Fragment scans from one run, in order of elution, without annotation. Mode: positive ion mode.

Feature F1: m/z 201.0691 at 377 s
88.1111:100 101.0154:6 126.9007:20 130.0166:13 131.0957:12 141.0714:56 153.0108:6 158.9802:14 159.9888:75 161.1501:7 171.0034:15 183.0546:61 184.0409:27

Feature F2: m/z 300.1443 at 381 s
127.1594:7 156.0837:5 159.1624:5 167.2180:4 187.8175:5 200.1596:4 212.1466:6 240.0023:11 242.1103:5 255.1357:7 264.0736:6 272.2585:10 273.2570:4 282.1888:100 283.1426:79

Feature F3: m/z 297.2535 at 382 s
122.9703:5 156.1354:18 183.0768:10 209.1541:5 211.0751:5 233.2760:8 237.2023:7 243.0815:4 251.1806:9 261.1118:9 265.2975:5 269.1945:7 279.1373:100 281.0940:7

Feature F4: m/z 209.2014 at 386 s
135.0492:4 139.1027:18 148.9617:72 152.1035:7 153.1126:5 166.9995:43 182.2006:34 190.9772:100 192.0213:6

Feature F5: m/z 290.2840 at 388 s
168.9945:12 226.9120:17 230.1716:7 231.0622:7 248.9264:6 273.1032:100 273.7872:6

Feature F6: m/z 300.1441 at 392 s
97.0585:6 151.1165:5 159.1157:5 179.9917:5 200.0926:8 213.0776:8 222.2253:5 226.1023:6 238.2873:5 240.2168:17 254.2669:12 256.0733:21 258.1517:6 264.1538:6 268.2771:27 282.1140:77 283.1113:100

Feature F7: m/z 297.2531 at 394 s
137.1732:6 156.1745:9 233.1793:6 237.1499:6 239.2995:6 251.2204:13 261.1620:14 265.1530:7 269.2051:7 279.1340:100 280.1047:6 280.9971:6

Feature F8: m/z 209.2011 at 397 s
99.0644:4 109.0545:7 139.0933:15 148.9904:100 163.1232:6 166.9427:72 176.9924:8 182.1328:43 190.1114:4 191.0832:77 191.9965:8

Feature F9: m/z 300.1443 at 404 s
96.9452:4 170.1556:5 240.1939:16 241.1346:7 254.2101:5 256.0244:5 256.9958:6 265.2622:7 268.1631:10 272.0475:9 282.1479:100 283.1532:56

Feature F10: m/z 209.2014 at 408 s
95.1248:4 121.0556:9 139.1336:22 148.9089:43 152.1737:4 153.1952:9 163.1885:5 167.0839:33 182.0926:25 189.9295:6 191.1507:100 192.1993:5

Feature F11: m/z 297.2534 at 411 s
109.1271:5 151.0083:5 156.1863:6 182.1467:5 209.1661:8 210.1785:7 233.1873:7 237.1297:8 243.2589:5 279.2335:100 280.2225:10

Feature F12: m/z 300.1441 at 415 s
117.0173:5 125.1156:5 158.1956:5 167.8150:5 172.1558:5 198.9980:7 229.2430:5 240.0500:22 241.0889:8 242.9453:7 244.0412:5 268.1851:4 281.1815:5 282.1438:100 283.2140:69

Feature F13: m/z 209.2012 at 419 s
100.0843:24 139.0727:19 149.0027:100 153.1486:15 163.1513:4 166.1037:6 167.0497:42 182.1541:29 191.0720:90 191.9417:6

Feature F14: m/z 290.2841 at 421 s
168.9871:9 199.0651:5 226.9629:24 231.1934:5 271.9451:14 273.0863:100

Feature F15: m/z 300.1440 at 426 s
131.9142:5 168.0342:5 171.1833:8 185.2313:5 212.1000:6 215.0086:5 223.2753:7 241.2332:14 258.1460:14 264.1954:4 282.2242:66 283.2691:100

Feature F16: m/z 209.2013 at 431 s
100.1101:17 125.1090:4 135.0119:4 137.1367:7 138.9784:26 148.9273:75 151.1031:8 152.8304:21 167.1176:44 191.0334:100

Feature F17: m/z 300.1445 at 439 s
150.9884:4 156.0491:4 170.0961:7 200.0337:5 205.1989:5 212.1115:7 214.9597:5 216.1623:11 226.1572:8 236.1547:6 240.3022:27 241.1907:16 253.9581:15 255.9096:19 258.3094:13 259.0322:12 268.2863:20 269.3091:4 282.2620:91 283.1391:100

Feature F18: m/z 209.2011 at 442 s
83.0596:5 123.1230:9 137.1352:6 139.0950:28 148.9531:74 151.0044:6 152.1000:5 153.1050:13 163.1264:7 167.1403:36 173.0534:7 176.8264:8 181.2080:13 182.2354:34 190.1572:7 191.0418:100

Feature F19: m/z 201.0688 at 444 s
88.0982:100 89.0430:8 113.1267:12 114.0892:32 115.1265:8 126.9427:11 128.9277:7 141.0381:38 153.0732:7 155.1480:10 158.0134:12 159.1097:10 159.8810:76 182.1373:4 183.0273:41

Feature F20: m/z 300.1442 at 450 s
127.0198:5 140.0783:5 197.0217:4 202.0420:12 205.0171:5 222.9515:5 227.1426:4 240.1893:27 241.0424:11 242.2963:6 244.2055:5 254.2089:4 256.1407:9 258.1714:12 264.2159:6 265.1869:10 268.1563:10 272.2677:6 282.1494:94 283.2141:100

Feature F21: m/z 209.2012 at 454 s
99.9854:7 109.0861:5 139.0000:12 149.0325:65 151.0699:6 152.1279:4 166.8456:40 176.9908:6 182.1429:29 191.0826:100

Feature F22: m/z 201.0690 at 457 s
58.9513:7 101.0079:27 105.0906:6 106.9922:5 109.0916:6 111.0526:17 113.0935:16 113.9819:21 114.8958:9 140.9930:39 142.0696:49 157.9670:28 159.9969:100 166.1296:14 169.0309:44 169.8333:18 183.0346:51 184.1051:51

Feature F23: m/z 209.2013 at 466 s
120.9853:4 123.0407:6 125.0544:4 139.1586:22 149.0680:75 153.1196:9 167.1802:23 182.2003:40 191.0247:100

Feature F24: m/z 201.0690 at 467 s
100.1343:5 126.0529:14 129.0147:13 142.0804:12 145.0238:6 155.1338:19 158.0974:7 160.0387:100 165.0449:18 183.0963:16 184.1576:11

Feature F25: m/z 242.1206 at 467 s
106.0646:1 171.1127:1 242.1208:100

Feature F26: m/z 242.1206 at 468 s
69.0328:9 80.9167:9 88.0833:5 99.0239:8 100.1074:8 101.0759:9 111.0356:9 112.0765:10 126.0625:5 154.9136:5 158.1005:11 162.0828:5 167.0679:10 178.1633:6 182.1314:8 186.1948:9 198.1029:5 200.0089:11 205.1346:5 206.1209:23 224.2126:100 225.2397:15

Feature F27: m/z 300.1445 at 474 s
88.0843:7 110.8956:9 118.1006:4 135.0610:4 172.0941:4 213.1224:5 232.1008:5 240.0885:16 241.0401:26 242.1945:9 244.2318:4 254.1436:9 255.0595:7 256.0887:19 257.0912:4 258.1778:23 264.0604:7 265.0715:6 268.1650:17 269.2945:6 282.1759:100 283.2074:84

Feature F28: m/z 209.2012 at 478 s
100.0643:7 110.0204:4 134.9982:5 139.0617:13 148.9238:62 151.0360:5 153.0365:5 173.1600:5 177.0893:7 182.0959:53 191.0194:100 192.1390:9

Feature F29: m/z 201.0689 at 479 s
88.0923:98 100.1164:6 101.0884:7 104.9744:5 113.0901:23 113.9460:8 126.9271:16 129.0428:7 139.1338:7 140.9192:40 142.1363:51 155.0070:11 156.1267:6 157.0701:4 157.8642:10 159.0669:12 159.9687:100 168.9542:26 173.0523:7 182.9299:54 184.0993:18

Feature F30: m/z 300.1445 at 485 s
72.0161:5 84.0143:4 123.0130:4 138.0002:4 157.0591:5 165.1304:6 167.0344:4 194.1181:7 199.0901:5 212.1136:6 225.2371:7 227.2499:5 240.2924:13 241.2723:13 258.1850:7 262.2389:11 264.0759:9 268.2567:12 272.2795:19 282.2166:100 283.1469:87 286.2409:5

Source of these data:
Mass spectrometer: LTQ Velos ETD
Run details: run type: blank; method: LC-MS/MS lipidomics positive mode
Study: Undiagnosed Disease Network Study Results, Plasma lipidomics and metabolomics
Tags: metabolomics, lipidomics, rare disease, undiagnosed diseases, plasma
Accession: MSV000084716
